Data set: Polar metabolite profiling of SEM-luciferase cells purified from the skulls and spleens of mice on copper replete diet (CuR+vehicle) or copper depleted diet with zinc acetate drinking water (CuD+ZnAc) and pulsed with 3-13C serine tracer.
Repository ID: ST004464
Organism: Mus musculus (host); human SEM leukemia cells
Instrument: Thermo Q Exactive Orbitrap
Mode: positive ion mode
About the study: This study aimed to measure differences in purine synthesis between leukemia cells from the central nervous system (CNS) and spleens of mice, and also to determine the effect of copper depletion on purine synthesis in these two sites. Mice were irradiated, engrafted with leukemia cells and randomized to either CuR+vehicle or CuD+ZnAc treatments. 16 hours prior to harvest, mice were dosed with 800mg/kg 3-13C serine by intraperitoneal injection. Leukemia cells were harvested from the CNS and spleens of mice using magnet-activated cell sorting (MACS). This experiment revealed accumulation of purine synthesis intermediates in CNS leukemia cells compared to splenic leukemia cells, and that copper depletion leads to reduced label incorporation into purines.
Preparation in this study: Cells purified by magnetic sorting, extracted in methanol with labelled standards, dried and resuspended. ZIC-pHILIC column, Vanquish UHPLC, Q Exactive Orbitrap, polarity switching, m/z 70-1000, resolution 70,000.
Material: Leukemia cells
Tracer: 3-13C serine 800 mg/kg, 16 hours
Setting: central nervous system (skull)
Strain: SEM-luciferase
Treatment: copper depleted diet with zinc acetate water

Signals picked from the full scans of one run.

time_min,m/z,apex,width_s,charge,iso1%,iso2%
6.99,210.059,1.9e5,13,-,-,-
6.99,255.101,1.6e5,11,-,-,-
7.01,193.053,1.4e6,28,1,24,-
7.01,406.110,1.2e6,34,1,23,-
7.01,384.130,1.1e6,20,1,15,-
7.01,211.945,3.1e5,23,-,-,-
7.01,340.971,1.9e5,24,-,-,-
7.01,359.022,1.4e5,5,-,-,-
7.03,181.008,5.6e5,23,-,-,-
7.03,138.054,4.8e5,56,-,-,-
7.03,366.121,3.6e5,21,-,-,-
7.03,361.191,3.1e5,23,-,-,-
7.03,156.101,1.8e5,54,-,-,-
7.03,746.533,1.3e5,10,-,-,-
7.05,227.209,3.3e5,80,-,-,-
7.05,207.016,2.2e5,59,-,-,-
7.07,290.259,2.3e5,53,-,-,-
7.07,262.084,1.6e5,13,-,-,-
7.09,422.083,2.7e5,16,-,-,-
7.09,180.101,2.2e5,18,-,-,-
7.09,413.984,1.6e5,13,-,-,-
7.09,231.045,1.6e5,17,-,-,-
7.09,429.264,1.6e5,10,-,-,-
7.09,173.200,1.4e5,10,-,-,-
7.14,155.106,1.7e5,15,-,-,-
7.14,350.289,1.3e5,9,-,-,-
7.16,708.480,2.2e5,48,-,-,-
7.18,329.970,2.2e5,13,-,-,-
7.18,156.138,1.6e5,8,-,-,-
7.18,140.985,1.2e5,7,-,-,-
7.18,142.122,1.2e5,8,-,-,-
7.20,248.137,3.2e5,20,-,-,-
7.20,289.037,2.1e5,30,-,-,-
7.20,300.990,2.0e5,26,-,-,-
7.20,450.027,1.9e5,6,-,-,-
7.20,650.434,1.4e5,16,-,-,-
7.20,808.553,1.3e5,9,-,-,-
7.22,332.025,7.8e5,14,-,-,-
7.22,332.969,7.3e5,14,-,-,-
7.22,327.972,7.1e5,13,-,-,-
7.22,666.098,5.8e5,16,1,36,-
7.22,334.020,2.6e5,14,-,-,-
7.24,334.965,7.1e5,13,-,-,-
7.24,336.964,4.7e5,11,-,-,-
7.24,326.975,3.0e5,15,-,-,-
7.24,336.091,2.3e5,20,-,-,-
7.24,328.971,2.0e5,7,-,-,-
7.24,144.157,1.9e5,16,-,-,-
7.26,291.002,5.8e5,15,-,-,-
7.26,235.098,3.8e5,15,-,-,-
7.26,309.029,2.0e5,22,-,-,-
7.26,102.091,1.9e5,13,-,-,-
7.28,305.099,8.7e5,31,-,-,-
7.28,226.119,6.3e5,64,-,-,-
7.28,234.072,5.4e5,32,-,-,-
7.28,205.189,3.0e5,65,-,-,-
7.28,443.279,2.8e5,23,-,-,-
7.28,759.540,2.5e5,6,-,-,-
7.28,292.997,1.9e5,7,-,-,-
7.28,222.109,1.4e5,13,-,-,-
7.28,118.090,1.4e5,8,-,-,-
7.30,252.138,1.6e6,17,-,-,-
7.30,262.121,8.3e5,10,-,-,-
7.30,168.068,8.0e5,64,-,-,-
7.30,367.075,6.0e5,24,-,-,-
7.30,236.145,4.0e5,13,-,-,-
7.30,153.090,3.9e5,22,-,-,-
7.30,300.065,3.2e5,24,-,-,-
7.30,190.107,3.0e5,51,-,-,-
7.30,200.175,2.2e5,17,-,-,-
7.30,136.021,1.9e5,43,-,-,-
7.30,196.060,1.9e5,14,-,-,-
7.32,292.106,9.7e5,13,-,-,-
7.32,189.086,9.1e5,14,-,-,-
7.32,217.079,8.8e5,15,-,-,-
7.32,346.108,5.8e5,18,-,-,-
7.32,236.085,5.4e5,15,-,-,-
7.32,116.066,5.3e5,18,-,-,-
7.32,174.087,5.3e5,17,-,-,-
7.32,117.113,5.0e5,13,-,-,-
7.32,228.051,4.9e5,48,-,-,-
7.32,717.989,4.7e5,21,-,-,-
7.32,402.196,3.4e5,14,-,-,-
7.32,212.163,3.2e5,52,-,-,-
7.32,259.043,3.1e5,21,-,-,-
7.32,203.137,2.9e5,30,-,-,-
7.32,262.084,2.4e5,11,-,-,-
7.32,176.091,2.3e5,20,-,-,-
7.32,374.137,2.0e5,6,-,-,-
7.32,205.116,1.8e5,7,-,-,-
7.32,160.180,1.5e5,11,-,-,-
7.34,322.093,9.4e5,11,-,-,-
7.34,73.076,9.0e5,11,-,-,-
7.34,160.060,8.7e5,16,-,-,-
7.34,112.086,7.8e5,7,-,-,-
7.34,116.066,4.6e5,16,-,-,-
7.34,330.115,4.3e5,14,-,-,-
7.34,168.076,3.6e5,40,-,-,-
7.34,256.088,3.3e5,16,-,-,-
7.34,230.023,2.8e5,14,-,-,-
